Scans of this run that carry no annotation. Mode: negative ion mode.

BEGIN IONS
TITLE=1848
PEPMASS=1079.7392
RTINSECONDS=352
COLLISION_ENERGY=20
157.1741 2
253.1052 2
277.2177 100
278.2262 17
433.2284 2
514.3068 2
580.1393 2
755.5192 1
773.4617 1
773.5266 2
774.5065 3
976.1676 1
976.2992 2
1033.7665 1
1079.7422 77
END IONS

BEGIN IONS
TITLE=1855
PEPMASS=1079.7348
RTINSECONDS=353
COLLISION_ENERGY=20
100.9361 2
134.9020 3
253.0992 2
277.2148 100
278.2175 15
279.2259 2
537.1344 2
770.0954 2
773.5334 2
798.0479 5
946.5504 1
1033.7448 3
1034.7407 1
1061.5369 1
1079.7336 50
END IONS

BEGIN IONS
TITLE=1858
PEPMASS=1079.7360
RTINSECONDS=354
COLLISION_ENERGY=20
239.8483 10
277.2134 100
277.2314 21
277.3438 7
278.2128 24
391.4636 3
513.2649 2
538.2713 11
590.6664 3
774.4824 2
880.6951 4
1010.7310 3
1079.7284 69
END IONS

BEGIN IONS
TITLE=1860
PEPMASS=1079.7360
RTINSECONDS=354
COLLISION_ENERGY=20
158.9807 3
277.2010 40
277.2159 100
278.2245 38
280.0165 5
643.3599 2
776.6665 6
1035.7545 3
1073.9584 4
1079.7200 51
END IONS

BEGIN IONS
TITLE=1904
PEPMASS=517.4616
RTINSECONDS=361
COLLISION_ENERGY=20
145.0560 1
425.8969 1
473.4698 100
473.5667 3
474.4744 41
475.4117 2
475.4593 28
476.4526 12
517.4624 25
END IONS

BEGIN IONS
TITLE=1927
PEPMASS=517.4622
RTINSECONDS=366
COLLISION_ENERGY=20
361.0926 2
433.4463 2
473.4737 100
474.4767 44
475.4602 31
476.4559 9
517.4617 40
END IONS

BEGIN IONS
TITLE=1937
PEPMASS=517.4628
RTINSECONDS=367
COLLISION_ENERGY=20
196.7915 1
433.4312 1
433.4521 1
473.4738 100
474.4761 31
475.4609 24
476.4582 9
477.4485 2
478.4539 1
517.4627 42
END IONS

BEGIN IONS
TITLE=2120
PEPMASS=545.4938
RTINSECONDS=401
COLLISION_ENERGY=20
222.7718 1
282.9109 1
376.0838 1
461.4653 1
497.9991 2
501.5040 100
501.5848 21
501.6962 1
501.7675 1
502.0162 1
502.5019 91
503.1617 1
503.4892 42
503.8354 1
504.4717 2
504.5137 14
505.4931 2
545.4885 62
END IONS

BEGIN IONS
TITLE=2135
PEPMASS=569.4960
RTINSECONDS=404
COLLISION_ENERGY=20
117.0303 1
118.0402 2
119.0474 3
119.0547 1
120.0603 1
145.0274 15
146.0324 3
162.0362 2
163.0381 2
181.8717 1
481.1654 1
545.4973 2
569.4952 100
END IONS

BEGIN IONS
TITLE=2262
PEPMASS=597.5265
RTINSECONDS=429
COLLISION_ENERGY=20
109.0671 1
117.0373 4
118.0378 2
118.0469 2
119.0467 3
120.0480 1
145.0298 9
162.0309 3
163.0350 1
176.8442 1
251.7461 1
597.5216 100
END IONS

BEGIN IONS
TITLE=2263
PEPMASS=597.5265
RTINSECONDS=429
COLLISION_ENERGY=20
117.0339 2
118.0358 2
118.0476 1
119.0464 2
145.0269 13
146.0280 1
146.0370 1
162.0231 1
163.0368 3
277.8115 2
510.5937 1
587.2239 1
597.5221 100
END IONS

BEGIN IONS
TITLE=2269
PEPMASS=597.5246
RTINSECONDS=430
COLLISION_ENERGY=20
115.9809 2
117.0367 1
118.0378 2
118.0448 2
119.0525 1
145.0283 6
163.0446 2
226.9354 1
582.4741 1
597.5248 100
END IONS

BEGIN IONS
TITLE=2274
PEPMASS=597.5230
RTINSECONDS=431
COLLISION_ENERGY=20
117.0295 1
117.0394 2
118.0408 4
119.0493 1
145.0255 11
146.0344 1
163.0346 3
597.5287 100
END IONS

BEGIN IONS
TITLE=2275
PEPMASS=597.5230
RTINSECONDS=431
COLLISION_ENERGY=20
117.0372 2
118.0398 3
119.0459 1
119.0547 1
145.0292 9
145.0666 1
146.0328 1
146.0458 1
163.0373 7
597.5248 100
END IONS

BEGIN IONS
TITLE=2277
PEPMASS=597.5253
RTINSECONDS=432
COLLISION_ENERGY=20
100.9729 1
117.0360 2
118.0425 4
119.0473 2
145.0317 11
146.0347 2
162.0338 2
163.0392 2
367.1848 1
597.5231 100
END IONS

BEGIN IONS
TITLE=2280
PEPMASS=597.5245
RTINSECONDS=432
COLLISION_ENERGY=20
118.0438 4
119.0508 5
145.0288 8
146.0330 1
346.9164 1
597.5257 100
END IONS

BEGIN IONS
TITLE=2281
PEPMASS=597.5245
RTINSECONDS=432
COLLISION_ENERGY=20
117.0264 1
118.0455 3
119.0503 3
145.0284 15
162.0330 1
163.0398 1
164.0361 1
428.8930 1
597.5234 100
END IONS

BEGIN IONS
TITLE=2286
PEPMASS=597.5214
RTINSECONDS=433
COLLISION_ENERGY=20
118.0386 5
118.0474 2
119.0492 2
145.0293 12
145.1275 1
145.9766 1
146.0296 1
162.0234 1
163.0383 1
400.4041 1
413.3047 1
597.5242 100
END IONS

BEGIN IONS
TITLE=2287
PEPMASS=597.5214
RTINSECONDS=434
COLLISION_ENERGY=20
117.0355 1
118.0414 5
119.0463 4
119.0563 1
145.0184 1
145.0298 4
146.0368 1
162.0379 1
163.0448 3
339.8299 1
597.5253 100
END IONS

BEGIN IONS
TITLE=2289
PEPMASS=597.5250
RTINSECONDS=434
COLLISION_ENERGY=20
118.0399 3
119.0497 2
145.0224 4
145.0327 5
146.0327 2
147.0323 1
147.0406 1
148.9851 1
162.0318 1
163.0333 1
217.0907 1
362.2481 1
553.5474 1
597.5239 100
END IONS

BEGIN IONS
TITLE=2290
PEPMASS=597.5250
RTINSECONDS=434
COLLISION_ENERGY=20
118.0383 3
118.0479 1
119.0465 2
132.0741 1
145.0270 9
147.0480 7
162.0328 1
163.0405 2
297.0294 1
597.5265 100
END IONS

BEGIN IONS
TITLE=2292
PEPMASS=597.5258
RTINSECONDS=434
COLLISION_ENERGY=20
118.0451 1
119.0493 1
145.0270 6
145.0372 4
146.0330 2
162.0354 1
163.0460 1
164.0420 1
587.4500 1
597.5199 100
END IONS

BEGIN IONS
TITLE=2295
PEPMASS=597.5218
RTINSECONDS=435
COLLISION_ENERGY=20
117.0359 5
118.0347 4
118.0460 2
119.0533 2
145.0235 8
145.0352 2
146.0360 1
158.9823 1
163.0406 2
164.0325 1
164.0479 1
302.1454 1
481.0457 1
597.5293 100
END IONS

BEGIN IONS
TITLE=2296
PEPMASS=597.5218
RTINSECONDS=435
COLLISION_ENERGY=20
118.0395 12
118.0478 3
119.0494 2
122.0336 1
137.8480 1
145.0265 15
162.0352 4
163.0411 6
339.2383 1
597.5243 100
END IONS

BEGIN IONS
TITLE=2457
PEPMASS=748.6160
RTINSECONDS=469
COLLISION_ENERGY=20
149.0630 11
150.0348 1
150.0698 3
162.0604 3
188.0783 5
188.0905 1
189.0863 5
189.0957 3
202.1029 10
203.1078 4
241.1510 5
256.1406 11
257.1450 1
271.1700 6
273.1787 1
324.2070 5
339.1748 1
339.2381 3
340.2270 1
407.2808 1
451.4080 1
460.3347 2
476.3624 1
544.4248 2
691.6679 4
704.6053 1
705.6000 1
748.6147 100
END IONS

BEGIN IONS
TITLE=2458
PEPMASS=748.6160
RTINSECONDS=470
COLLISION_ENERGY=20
136.0447 1
149.0596 6
150.0630 1
174.0646 2
189.0938 1
202.1037 8
203.1101 1
204.1027 1
256.1447 6
271.1805 2
272.1782 1
339.2421 4
341.2559 3
392.2769 1
407.2403 1
408.2503 1
408.2858 3
475.3499 3
543.4286 1
580.4340 1
611.4944 2
613.5194 1
679.5253 1
680.5518 1
682.6215 2
729.8116 1
735.5163 1
748.6186 100
END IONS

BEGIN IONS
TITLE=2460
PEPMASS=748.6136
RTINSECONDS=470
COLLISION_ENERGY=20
136.0640 2
149.0576 6
151.0668 1
152.9897 1
185.0911 1
188.0833 7
189.0803 2
202.0945 7
203.1105 3
204.1160 2
216.1051 1
241.1189 1
243.2330 1
256.1407 1
256.1551 3
270.1596 1
271.1661 2
370.2748 1
407.2938 2
408.3008 2
450.3080 1
475.3503 1
489.2527 1
501.4145 1
611.4730 1
679.5455 1
704.5890 1
748.6118 100
END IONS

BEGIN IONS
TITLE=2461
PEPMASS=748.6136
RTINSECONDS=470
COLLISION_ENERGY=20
135.0404 4
136.0534 3
149.0605 10
149.0702 2
151.0790 2
162.0586 7
163.0663 1
176.0790 1
188.0836 8
189.0911 1
202.1011 10
203.1064 2
216.1095 1
256.1437 2
271.1750 6
284.2689 1
324.2124 2
339.2383 4
353.2566 1
392.2614 6
407.2944 2
543.3857 2
596.4747 1
597.4587 2
610.4887 1
679.5438 2
680.5304 1
748.6149 100
END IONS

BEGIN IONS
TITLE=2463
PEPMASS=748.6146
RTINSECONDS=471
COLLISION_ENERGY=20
136.0568 1
149.0580 7
162.0625 1
188.0835 7
202.1007 7
203.1035 3
204.1139 1
217.1253 1
244.8467 1
255.2278 1
256.1431 1
256.2259 1
257.2249 1
269.1533 1
272.1786 2
324.1985 5
339.2430 1
340.2234 3
407.2901 3
475.3726 1
510.3934 1
574.0206 1
596.4627 1
612.4760 1
703.5824 1
734.6087 1
748.6155 100
END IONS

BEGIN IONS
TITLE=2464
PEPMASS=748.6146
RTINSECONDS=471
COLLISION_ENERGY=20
149.0309 1
149.0582 7
150.0605 1
162.0537 1
188.0829 9
189.0804 7
201.0910 1
202.1018 12
203.1071 1
229.1194 1
230.1316 1
255.1332 1
256.1484 1
271.1542 1
286.1743 1
319.8444 1
324.2165 1
339.2250 2
340.2365 2
407.3098 3
408.3008 1
475.3533 1
661.3865 1
679.5274 1
748.6133 100
END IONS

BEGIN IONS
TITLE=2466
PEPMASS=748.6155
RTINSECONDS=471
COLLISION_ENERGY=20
137.0557 1
149.0607 6
174.0609 1
188.0796 8
189.0908 4
202.0970 11
202.1103 3
203.1115 8
214.0888 1
217.1223 1
217.7872 1
253.1613 1
256.1508 2
271.1679 2
272.1912 3
324.2158 1
339.2411 2
340.2488 1
407.4079 3
408.2964 2
420.3036 1
544.4487 1
585.2073 1
621.2142 2
682.5425 5
703.6042 1
704.5757 1
748.6149 100
END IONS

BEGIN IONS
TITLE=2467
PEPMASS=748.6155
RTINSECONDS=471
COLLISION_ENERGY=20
149.0435 6
149.0626 8
150.0576 1
151.0673 1
188.0807 5
202.0773 1
202.0981 20
203.0914 1
203.1067 1
203.1198 2
203.2170 5
227.1030 2
256.1470 3
258.1516 15
270.1650 1
271.1708 7
274.1956 1
324.2072 4
339.2321 1
377.2476 1
401.0156 3
408.2836 5
460.8354 1
580.2723 2
611.4841 2
655.5461 2
733.5786 2
748.6144 100
END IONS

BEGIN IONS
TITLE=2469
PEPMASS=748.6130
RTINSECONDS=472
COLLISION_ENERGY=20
136.0556 1
149.0470 1
149.0618 9
150.0632 6
159.0756 1
162.0679 1
173.0614 1
176.0920 2
186.0657 2
188.0812 4
189.0873 3
202.1011 18
203.1033 5
204.1128 2
256.1455 3
271.1729 2
272.1810 1
324.2104 1
324.2382 1
339.2229 2
392.2498 2
408.2951 2
475.3603 3
515.7773 1
611.4785 1
733.5956 1
738.6638 1
748.6138 100
END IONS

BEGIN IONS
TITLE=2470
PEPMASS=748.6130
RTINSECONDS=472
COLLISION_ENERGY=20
130.9873 5
149.0572 5
150.0776 1
162.0538 1
173.0499 1
176.0792 1
188.0833 5
189.0836 1
202.0943 10
202.1071 4
203.1057 2
217.1071 1
245.1511 1
256.1386 3
271.1744 1
273.1794 1
295.1969 1
324.2152 3
338.2145 1
351.2346 1
407.2935 1
543.4132 1
557.4644 1
680.5449 1
728.5689 1
748.6138 100
END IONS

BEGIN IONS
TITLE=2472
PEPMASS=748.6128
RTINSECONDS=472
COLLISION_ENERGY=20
149.0613 8
159.0443 1
162.0685 1
174.0696 1
188.0764 3
188.0851 8
189.0879 2
189.1054 2
190.1015 2
202.0988 13
203.1060 2
256.1433 3
271.1794 1
272.1808 1
339.2274 2
340.2343 2
407.3001 2
475.3423 2
476.3653 1
527.9382 1
542.4274 1
543.4480 1
552.7278 1
667.5344 1
703.5972 1
704.4679 1
745.5853 1
748.6153 100
END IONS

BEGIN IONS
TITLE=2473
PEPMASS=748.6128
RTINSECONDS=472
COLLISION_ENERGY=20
149.0555 4
149.0640 5
150.0575 1
188.0812 4
189.0868 1
189.0951 2
198.0981 1
202.0978 10
204.1073 1
256.1422 4
256.1646 1
257.1564 1
271.1643 2
272.1600 1
338.2222 1
339.2308 1
340.2372 1
359.6763 1
406.2781 1
407.2765 1
407.2968 1
461.3279 1
475.3766 1
530.4005 1
587.6309 1
704.5831 1
743.4389 1
748.6182 100
END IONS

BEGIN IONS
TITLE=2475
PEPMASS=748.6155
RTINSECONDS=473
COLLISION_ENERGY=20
149.0614 11
150.0578 1
151.0713 1
188.0833 15
189.0943 3
202.0972 7
203.0982 2
204.1012 2
205.1133 1
228.1169 1
256.1450 4
257.1600 2
271.1759 1
324.2129 1
339.2143 1
339.2330 1
422.3212 1
475.3246 1
475.3626 2
476.3291 1
544.3873 1
596.2405 1
612.5050 1
679.8434 1
681.2816 1
732.5611 1
732.6115 1
748.6103 100
END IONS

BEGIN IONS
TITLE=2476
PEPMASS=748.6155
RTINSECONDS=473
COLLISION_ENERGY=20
149.0581 20
153.0013 1
174.0672 1
188.0807 7
189.0899 2
202.0544 1
202.0932 5
202.1062 2
203.1071 5
204.1072 1
238.1334 1
241.2149 7
256.1444 1
257.1503 2
271.1733 2
285.1714 1
313.3143 1
313.8497 1
325.2164 1
340.2302 3
392.2587 3
407.2886 1
409.8994 2
475.3549 4
543.4208 1
556.9341 2
732.5659 1
748.6126 100
END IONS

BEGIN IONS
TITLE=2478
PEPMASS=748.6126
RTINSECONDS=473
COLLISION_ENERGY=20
149.0558 7
149.0643 2
150.0626 1
151.0810 1
162.0663 1
174.0701 1
188.0884 6
189.0793 1
189.0940 1
202.0949 2
203.0917 1
204.1098 1
243.1375 1
256.1487 1
271.1713 1
272.1479 2
277.2134 1
339.2324 4
340.2431 1
407.2768 1
446.4988 2
475.3493 4
543.4591 1
611.4818 3
680.5747 1
704.5980 1
732.5839 1
748.6157 100
END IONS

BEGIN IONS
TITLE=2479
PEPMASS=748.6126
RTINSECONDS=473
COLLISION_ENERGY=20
145.0852 1
149.0604 4
186.0728 1
188.0823 4
188.1035 1
189.0911 2
189.1707 1
202.1040 3
203.1043 2
255.2297 1
256.1515 3
271.1830 4
277.2180 2
285.1744 1
339.2195 1
339.2370 1
340.2301 2
340.2499 3
407.2987 3
408.3039 1
408.3387 1
475.3603 4
544.4285 1
544.5553 1
547.0119 1
612.4607 4
684.0343 1
748.6108 100
END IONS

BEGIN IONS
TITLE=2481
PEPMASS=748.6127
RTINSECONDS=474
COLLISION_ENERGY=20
148.1255 1
149.0567 8
150.0582 2
187.8732 1
188.0887 10
202.1001 4
203.1096 6
204.1176 3
257.1420 1
257.1598 2
272.1734 1
324.2195 2
339.2255 2
340.2346 1
341.2491 2
374.7077 1
407.3056 2
417.2332 1
473.5221 2
475.3681 2
613.4948 1
657.7530 1
680.5068 1
699.2175 1
704.6425 1
735.4570 1
746.6141 2
748.6165 100
END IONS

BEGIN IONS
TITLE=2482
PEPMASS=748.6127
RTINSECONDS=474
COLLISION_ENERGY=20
136.0712 1
149.0638 6
150.0631 4
162.0623 1
174.0633 1
188.0855 6
189.0940 2
190.1034 1
202.0938 9
203.1067 3
222.1372 1
227.1231 1
228.1231 1
256.1472 4
259.1817 1
271.1648 5
272.1698 2
321.2272 1
338.2295 1
339.2332 1
407.2973 6
421.3173 1
475.3520 1
478.9971 1
542.4175 1
545.4132 1
679.5236 3
748.6162 100
END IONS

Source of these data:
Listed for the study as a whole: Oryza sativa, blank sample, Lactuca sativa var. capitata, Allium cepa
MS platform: Waters Xevo G2 Q-Tof
Run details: tissue: leaf, stem; organism: Lindera praecox
Dataset: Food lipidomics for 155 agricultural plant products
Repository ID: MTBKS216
